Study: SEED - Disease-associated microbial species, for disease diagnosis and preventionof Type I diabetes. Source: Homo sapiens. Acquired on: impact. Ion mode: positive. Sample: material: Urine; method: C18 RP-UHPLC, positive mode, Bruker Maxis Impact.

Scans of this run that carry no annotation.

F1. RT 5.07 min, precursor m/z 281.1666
Peak m/z	I(rel)
210.181	100
105.031	21
140.104	12
107.084	11
211.186	10
81.068	10
217.071	9
151.109	9
154.121	8
96.043	8
197.010	8
281.166	7
95.046	7
139.107	7
220.201	7
135.076	7
227.058	7
215.019	6
71.048	6
93.067	6
227.089	6
191.055	6

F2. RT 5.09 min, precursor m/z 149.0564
Peak m/z	I(rel)
105.032	100
95.047	29
77.037	19
149.057	17
91.052	5
106.038	5

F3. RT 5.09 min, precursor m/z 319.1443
Peak m/z	I(rel)
319.144	100
305.253	21
197.111	15
215.016	11
197.009	9
221.133	9
178.997	7
151.062	6
121.025	6
149.057	6
317.212	5
302.235	5
95.084	5
239.145	5
119.083	5
105.030	5
189.037	4
107.082	4
133.098	4
107.044	4
317.135	4
277.261	4

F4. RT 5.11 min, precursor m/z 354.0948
Peak m/z	I(rel)
354.093	100
215.017	61
352.210	40
351.197	37
285.057	28
336.260	26
197.006	26
247.082	25
137.097	21
178.999	21
335.182	20
121.095	19
289.260	19
95.083	18
93.066	16
233.067	16
154.120	15
335.143	14
152.108	14
287.112	13
317.173	13
105.031	13

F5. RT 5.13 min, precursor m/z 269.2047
Peak m/z	I(rel)
267.150	100
249.141	29
237.097	29
215.018	28
197.007	17
219.087	11
105.030	11
95.083	11
81.068	10
91.052	10
160.988	9
178.998	8
135.116	7
149.092	7
247.081	7
203.055	7
107.083	7
149.055	7
248.120	7
93.068	7
189.036	7
119.083	6

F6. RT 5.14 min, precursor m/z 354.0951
Peak m/z	I(rel)
354.094	100
351.204	43
197.009	41
215.017	36
352.210	33
267.049	32
105.034	25
285.061	23
335.179	22
165.087	18
107.082	18
95.083	16
247.081	16
119.085	15
259.078	15
349.209	15
229.070	14
179.000	14
351.292	13
121.026	13
133.092	13
109.073	13

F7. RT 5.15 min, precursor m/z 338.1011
Peak m/z	I(rel)
338.099	100
294.201	99
319.267	88
197.008	63
215.019	61
336.181	54
166.118	53
276.190	53
322.195	42
336.271	41
335.178	36
237.228	34
109.099	33
165.085	33
105.032	31
107.082	29
210.108	27
95.082	25
285.061	23
320.272	23
163.104	23
153.088	22

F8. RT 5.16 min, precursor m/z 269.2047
Peak m/z	I(rel)
267.151	100
237.097	39
249.140	33
219.085	15
215.017	14
221.196	14
93.068	13
149.020	12
105.032	12
149.055	11
107.083	11
79.051	11
201.075	11
178.996	10
245.066	10
149.093	9
249.228	9
222.198	8
147.114	8
109.097	7
189.041	7
255.102	7

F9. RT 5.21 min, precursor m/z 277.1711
Peak m/z	I(rel)
277.171	100
234.947	35
252.960	16
105.030	15
121.099	13
178.997	10
95.082	10
135.114	9
105.067	9
215.020	8
235.947	8
107.081	8
133.099	8
216.939	7
147.112	6
81.069	6
245.064	6
275.271	6
201.040	6
109.098	6
225.042	6
93.069	6

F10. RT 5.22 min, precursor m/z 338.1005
Peak m/z	I(rel)
319.267	100
336.179	88
338.100	77
336.209	43
336.277	38
215.019	37
320.271	28
276.189	28
335.172	28
166.117	27
149.021	26
105.030	25
335.265	20
291.272	19
335.206	19
294.199	19
197.005	19
245.064	18
247.077	18
227.058	17
133.098	16
180.096	13

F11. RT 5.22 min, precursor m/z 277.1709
Peak m/z	I(rel)
277.172	100
234.945	43
275.271	20
135.113	13
252.955	11
105.032	10
215.021	8
275.157	8
243.049	8
93.067	8
119.084	7
217.068	7
95.082	7
133.097	6
178.997	6
236.943	6
245.072	6
213.076	6
263.076	6
149.020	6
216.937	5
81.068	5

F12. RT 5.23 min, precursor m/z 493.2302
Peak m/z	I(rel)
493.230	100
491.283	68
491.253	56
249.104	43
305.127	22
490.329	18
490.278	18
261.104	11
180.097	11
125.094	10
490.238	10
233.071	9
474.347	9
245.128	9
289.092	9
149.058	8
227.122	8
475.330	7
250.106	7
369.203	7
147.113	7
200.101	7

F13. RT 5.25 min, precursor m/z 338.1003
Peak m/z	I(rel)
319.267	100
336.180	67
180.098	48
338.101	46
320.270	40
336.213	37
215.018	24
335.174	24
336.283	22
335.210	20
240.048	19
263.075	12
105.031	12
197.010	12
294.198	11
166.120	11
163.024	11
227.057	11
95.085	10
291.275	10
247.081	10
229.071	10

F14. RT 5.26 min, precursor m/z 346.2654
Peak m/z	I(rel)
346.266	100
344.250	5
160.107	5
105.030	5
132.078	5
149.056	3
245.064	3
328.258	3
146.093	3
163.073	2
180.094	2
107.082	2
134.094	2
164.073	2
165.050	2
247.079	2
227.051	2
145.094	2
215.022	2
216.168	2
147.103	2
125.093	2

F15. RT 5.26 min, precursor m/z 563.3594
Peak m/z	I(rel)
563.360	100
561.326	12
261.104	3
227.121	3
323.173	2
337.097	2
447.262	2
353.091	1
560.330	1
251.122	1
189.108	1
373.183	1
233.074	1
125.090	1
262.108	1
245.131	1
351.174	1
560.269	1
171.097	1
415.223	1
338.099	1
355.200	1

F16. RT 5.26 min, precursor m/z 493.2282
Peak m/z	I(rel)
493.229	100
491.287	14
491.249	9
491.336	5
490.318	4
249.105	4
180.101	4
289.091	2
490.261	2
245.065	2
125.091	2
263.075	2
369.207	2
227.120	2
271.078	2
335.176	2
305.127	1
261.101	1
301.090	1
351.209	1
233.072	1
267.110	1

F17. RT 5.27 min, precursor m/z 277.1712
Peak m/z	I(rel)
277.171	100
234.947	12
105.030	4
121.099	4
252.957	4
275.272	4
93.068	3
81.068	3
107.082	3
235.948	2
215.020	2
84.958	2
147.113	2
245.064	2
91.051	2
227.055	2
216.935	2
135.112	2
219.049	2
236.946	2
109.099	2
145.015	2

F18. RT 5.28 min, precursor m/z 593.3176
Peak m/z	I(rel)
180.098	100
303.163	49
181.101	11
304.167	9
468.237	6
124.072	5
470.253	5
343.157	5
344.164	5

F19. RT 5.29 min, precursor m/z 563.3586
Peak m/z	I(rel)
563.361	100
561.327	13
261.104	5
323.176	4
227.125	3
337.096	3
560.348	2
189.106	2
267.154	1
505.299	1
447.257	1
180.099	1
251.120	1
125.092	1
415.225	1
560.241	1
351.173	1
245.134	1
249.103	1
171.099	1
338.098	1
233.071	1

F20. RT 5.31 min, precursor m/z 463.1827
Peak m/z	I(rel)
463.183	100
347.102	17
461.272	7
461.242	6
233.073	4
348.104	4
261.102	3
461.322	3
180.099	2
460.336	1
133.099	1
460.308	1
461.166	1
234.075	1
443.264	1
460.273	1
460.232	1
446.321	1
341.145	1
125.092	1
95.083	1
444.299	1

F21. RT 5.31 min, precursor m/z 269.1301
Peak m/z	I(rel)
267.151	100
249.141	20
215.019	15
217.068	10
105.032	9
269.132	9
93.068	9
149.056	8
109.099	7
245.067	7
197.008	6
246.145	6
91.052	6
145.099	6
109.066	6
147.076	5
131.082	5
247.079	5
227.051	4
123.011	4
267.195	4
159.118	4

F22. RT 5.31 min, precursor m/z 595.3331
Peak m/z	I(rel)
180.098	100
303.164	43
181.101	11
304.166	8
470.253	5
124.073	5

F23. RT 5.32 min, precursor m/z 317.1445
Peak m/z	I(rel)
149.056	100
180.098	57
105.030	41
240.048	15
224.055	11
150.058	8
222.040	7
258.062	6
181.100	6
124.072	6
242.062	6
106.033	5
95.083	5
138.087	5

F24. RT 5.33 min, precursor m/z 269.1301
Peak m/z	I(rel)
267.152	100
249.141	28
105.031	10
91.052	9
215.018	9
81.068	7
247.081	6
95.048	6
145.100	6
229.067	6
197.006	6
151.107	6
228.136	6
105.067	5
95.080	5
237.143	5
128.981	5
221.067	5
121.098	5
165.003	5
123.079	5
149.058	5

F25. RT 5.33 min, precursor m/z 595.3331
Peak m/z	I(rel)
180.098	100
303.163	44
181.101	13
304.167	8
470.252	5
305.177	4

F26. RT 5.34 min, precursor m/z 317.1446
Peak m/z	I(rel)
149.056	100
180.098	55
105.031	40
240.050	16
224.055	13
242.063	12
258.059	9
150.061	8
222.039	7
196.060	5
206.044	5
120.078	4
124.073	4

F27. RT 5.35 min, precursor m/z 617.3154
Peak m/z	I(rel)
313.144	100
202.079	61
315.159	50
325.145	47
617.315	41
314.148	18
327.160	17
615.301	15
180.098	15
539.991	14
326.149	11
316.163	8
227.122	8
203.083	7
389.210	6
148.070	6
337.097	6
558.006	5
365.130	5
492.232	5
367.150	5
614.327	4

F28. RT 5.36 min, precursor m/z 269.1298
Peak m/z	I(rel)
267.150	100
269.131	27
249.140	24
237.059	23
219.048	19
201.042	17
110.972	13
128.981	12
183.028	11
105.068	11
215.018	10
227.052	9
149.049	9
126.967	8
197.008	8
146.992	7
165.002	7
108.958	7
93.068	7
185.049	7
250.144	7
189.040	6

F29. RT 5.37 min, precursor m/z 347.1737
Peak m/z	I(rel)
180.099	100
328.257	37
347.176	33
330.272	31
345.188	26
146.093	25
240.047	19
331.272	18
219.052	18
217.069	17
224.054	17
256.258	16
242.067	15
160.111	14
201.034	14
237.059	14
132.077	13
197.008	13
129.066	12
91.053	11
245.067	11
222.036	11

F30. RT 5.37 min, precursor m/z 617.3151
Peak m/z	I(rel)
313.144	100
315.161	63
202.079	62
325.145	48
617.315	35
327.162	24
615.307	23
389.212	22
539.990	20
180.098	16
314.148	15
326.147	11
148.070	9
371.201	9
227.121	9
203.083	9
337.098	8
146.054	7
316.162	7
614.351	7
369.184	7
387.201	7

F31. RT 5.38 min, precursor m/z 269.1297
Peak m/z	I(rel)
267.151	100
269.130	26
249.139	26
219.051	24
237.057	23
146.993	14
128.982	11
81.067	10
217.070	9
105.035	9
267.089	8
221.062	8
126.967	7
133.097	7
149.045	7
144.977	7
221.199	7
165.003	7
197.009	6
203.055	6
108.959	6
215.019	6

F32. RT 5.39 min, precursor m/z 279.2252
Peak m/z	I(rel)
277.171	100
95.082	38
224.119	34
81.067	23
93.067	19
107.083	17
109.097	16
215.018	14
79.051	14
203.096	11
149.128	11
105.067	11
169.067	10
135.112	10
197.010	10
133.099	10
233.066	9
149.093	9
233.121	8
91.051	8
163.024	8
235.212	8

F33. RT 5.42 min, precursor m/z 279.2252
Peak m/z	I(rel)
277.171	100
224.120	23
93.068	14
95.083	13
81.068	13
121.096	8
107.082	8
147.112	7
135.113	7
109.098	7
67.053	7
215.018	6
231.082	6
131.082	6
161.129	6
215.116	6
145.097	5
79.051	5
201.040	5
163.109	5
185.081	5
105.068	5

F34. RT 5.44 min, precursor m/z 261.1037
Peak m/z	I(rel)
261.104	100
95.084	16
215.018	10
133.102	8
91.050	8
109.099	8
98.973	7
131.085	6
199.061	6
121.062	6
194.100	6
105.068	6
163.106	6
162.092	6
207.049	6
135.114	5
157.013	5
235.090	5
217.067	5
79.052	5
125.095	5
197.042	5

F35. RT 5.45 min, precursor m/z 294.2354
Peak m/z	I(rel)
224.196	100
154.118	18
95.083	11
225.198	10
197.007	9
234.215	8
109.098	6
105.068	6
107.046	6
107.082	6
151.107	6
81.068	5
215.018	5
294.234	5
178.998	5
93.067	5
121.097	5
135.114	4
79.052	4
276.225	4
153.122	4

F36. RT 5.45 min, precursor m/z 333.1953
Peak m/z	I(rel)
149.056	100
105.031	38
333.199	26
331.181	19
215.016	15
247.079	15
109.098	14
150.060	14
219.050	14
237.063	13
125.092	11
93.069	10
316.257	9
107.082	8
163.107	8
272.194	8
81.068	7
111.078	7
95.081	7
121.094	7
217.072	7
279.228	7

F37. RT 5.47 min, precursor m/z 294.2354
Peak m/z	I(rel)
224.196	100
225.199	14
154.119	13
276.226	6
95.083	6
234.216	6
166.119	6
215.018	5
197.009	5
107.083	4
145.098	4
93.067	4

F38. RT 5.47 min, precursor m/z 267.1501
Peak m/z	I(rel)
267.150	100
249.141	24
265.258	14
107.083	8
215.017	7
105.067	6
265.138	6
197.010	5
81.067	5
95.084	5
105.036	4
109.098	4
201.036	4
151.069	4
189.038	4
215.052	4
211.059	4
209.052	3
109.060	3
205.052	3
112.989	3
225.073	3

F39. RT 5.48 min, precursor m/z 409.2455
Peak m/z	I(rel)
409.246	100
353.191	16
407.232	14
371.202	10
335.181	6
269.131	6
281.216	6
385.177	5
407.312	5
233.066	5
367.172	4
389.215	4
238.212	4
245.067	4
151.104	3
391.321	3
259.074	3
121.098	3
165.086	3
406.331	3
263.078	3
161.129	3

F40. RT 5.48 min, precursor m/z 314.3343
Peak m/z	I(rel)
314.334	100
149.056	79
105.030	31
186.218	12
174.180	9
150.058	8
81.067	4
215.019	4
95.082	3

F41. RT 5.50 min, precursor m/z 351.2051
Peak m/z	I(rel)
351.206	100
291.188	21
349.191	20
335.181	16
349.281	10
81.068	5
333.280	5
245.061	4
105.030	4
348.286	4
303.140	4
333.198	4
135.111	4
317.172	3
163.072	3
165.088	3
227.054	3
245.096	3
251.236	3
292.189	3
331.272	3
215.016	3

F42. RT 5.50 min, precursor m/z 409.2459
Peak m/z	I(rel)
409.246	100
407.227	17
385.181	7
353.190	7
367.173	6
335.181	6
407.317	5
269.131	5
263.075	5
107.084	4
371.198	4
281.213	4
391.317	3
147.114	3
149.055	3
389.316	3
227.053	3
247.077	3
291.194	3
349.154	3
171.110	2
95.083	2

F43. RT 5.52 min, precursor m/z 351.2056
Peak m/z	I(rel)
351.206	100
291.186	17
349.190	13
349.281	9
349.223	6
245.062	5
335.181	5
107.082	4
333.284	3
348.284	3
247.081	3
217.072	3
331.178	3
197.013	3
122.094	2
331.270	2
147.110	2
199.060	2
105.031	2
317.178	2
263.076	2
251.120	2

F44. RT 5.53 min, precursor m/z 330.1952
Peak m/z	I(rel)
330.196	100
149.056	27
105.030	6
107.082	4
133.100	3
195.094	3
149.128	3
95.081	3
247.078	3
245.061	3
149.094	2
109.099	2
81.067	2
328.246	2
91.050	2
328.179	2
227.056	2
263.076	2
105.069	2
147.116	2
151.110	2
247.200	2

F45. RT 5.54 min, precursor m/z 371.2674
Peak m/z	I(rel)
371.267	100
369.253	10
245.064	9
149.057	8
357.272	8
147.113	7
161.126	7
263.077	7
135.114	6
133.098	5
109.098	5
91.053	5
147.040	4
369.187	4
261.180	4
245.102	4
353.189	4
107.083	4
215.017	4
247.081	4
339.262	4
189.038	4

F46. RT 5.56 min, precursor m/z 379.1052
Peak m/z	I(rel)
379.105	100
377.223	39
358.276	18
377.308	14
133.098	13
377.183	13
148.116	10
245.065	10
105.030	10
121.098	10
136.118	9
149.055	8
215.123	8
376.269	8
359.283	8
161.127	8
135.115	7
107.082	7
95.081	7
233.068	7
265.257	7
131.082	7

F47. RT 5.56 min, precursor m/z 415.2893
Peak m/z	I(rel)
415.292	100
413.276	17
357.270	8
353.191	7
371.203	4
135.113	4
335.181	4
133.098	3
107.082	3
161.128	3
201.157	2
95.084	2
354.191	2
215.173	2
389.213	2
245.064	2
147.112	2
413.186	2
263.070	2
109.097	2
125.091	2
335.146	2

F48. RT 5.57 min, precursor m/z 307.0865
Peak m/z	I(rel)
134.093	100
307.087	33
245.065	18
135.097	16
81.065	12
217.069	12
118.062	11
186.124	11
291.189	11
272.193	11
93.067	10
125.094	10
107.082	9
109.097	9
305.167	9
227.052	9
150.091	8
247.079	8
290.201	8
229.081	8
231.043	7
105.028	7

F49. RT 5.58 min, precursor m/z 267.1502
Peak m/z	I(rel)
267.151	100
249.139	23
265.261	19
265.135	13
93.068	11
265.173	10
121.100	9
105.068	8
193.033	8
215.020	7
185.047	6
147.116	6
197.006	5
253.103	5
249.231	4
205.064	4
163.070	4
165.015	4
98.981	4
217.062	4
231.086	4
84.959	4

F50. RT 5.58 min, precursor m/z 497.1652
Peak m/z	I(rel)
497.166	100
261.103	37
233.071	10
381.086	8
495.276	7
495.252	6
495.317	5
262.108	4
467.251	4
449.244	3
494.300	3
431.239	3
277.063	3
494.351	2
382.089	2
135.113	2
139.070	2
133.082	2
109.098	2
89.058	1

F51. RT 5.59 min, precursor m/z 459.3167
Peak m/z	I(rel)
459.317	100
457.304	17
298.266	6
415.263	5
457.362	4
457.243	4
447.231	3
261.103	3
162.073	2
116.068	2
456.295	2
121.100	1
109.099	1
442.296	1
439.312	1
456.250	1
249.103	1
309.255	1
125.093	1
414.269	1
443.316	1
263.075	1

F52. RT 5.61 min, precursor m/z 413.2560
Peak m/z	I(rel)
413.256	100
355.253	2
401.746	1
411.213	1
401.243	1
392.738	1
392.237	1
353.190	1
215.173	1
357.268	1
356.258	1
371.199	1
410.250	1
147.114	1
201.159	1
337.244	1
149.129	1
393.240	1
309.250	1
369.188	1
107.083	1

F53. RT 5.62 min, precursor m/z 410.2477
Peak m/z	I(rel)
309.249	100
355.253	85
401.243	29
145.097	28
337.244	26
215.175	24
401.745	23
310.254	21
356.257	20
392.737	18
373.263	16
392.237	16
149.129	15
201.158	14
199.144	14
410.250	13
147.112	11
109.098	10
319.235	10
133.095	10
213.160	10
245.148	9

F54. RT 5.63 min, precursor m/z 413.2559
Peak m/z	I(rel)
413.256	100
392.740	2
401.746	2
355.253	1
411.213	1
356.258	1
392.237	1
401.240	1
309.249	1
95.082	1
215.174	1
145.098	1
310.255	1
353.189	1

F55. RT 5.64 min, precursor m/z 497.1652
Peak m/z	I(rel)
497.165	100
233.073	28
381.084	26
261.103	8
277.061	6
382.087	5
234.076	4
495.277	2
129.049	2
431.252	2
305.092	1

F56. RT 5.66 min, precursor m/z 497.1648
Peak m/z	I(rel)
497.165	100
381.084	25
233.073	25
277.062	8
261.103	6
382.087	5
234.077	3
129.049	3
375.132	2
495.279	1
278.064	1
157.080	1

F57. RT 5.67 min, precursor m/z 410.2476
Peak m/z	I(rel)
309.251	100
355.255	79
145.097	37
373.267	23
310.254	22
337.247	20
215.172	19
356.262	17
149.129	17
401.241	16
199.141	15
161.129	15
392.238	14
201.158	14
408.232	14
147.113	13
109.100	13
407.231	12
261.099	12
401.747	11
410.251	11
213.159	11

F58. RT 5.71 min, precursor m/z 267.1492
Peak m/z	I(rel)
265.257	100
267.150	44
249.139	13
152.128	7
165.135	7
109.073	6
215.019	5

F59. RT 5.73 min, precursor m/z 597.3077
Peak m/z	I(rel)
597.309	100
595.326	66
409.210	23
337.096	12
437.187	12
594.323	11
594.388	10
410.214	7
211.090	7
227.123	7
125.092	6
595.408	6
387.225	5
261.103	4
338.097	4
353.223	4
369.182	4
245.131	4
439.220	4
351.203	4
171.101	4
189.105	4

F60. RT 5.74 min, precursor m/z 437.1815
Peak m/z	I(rel)
437.182	100
435.260	24
303.112	3
371.203	2
353.189	1
435.174	1
351.178	1
434.248	1
435.344	1
245.066	1
369.187	1
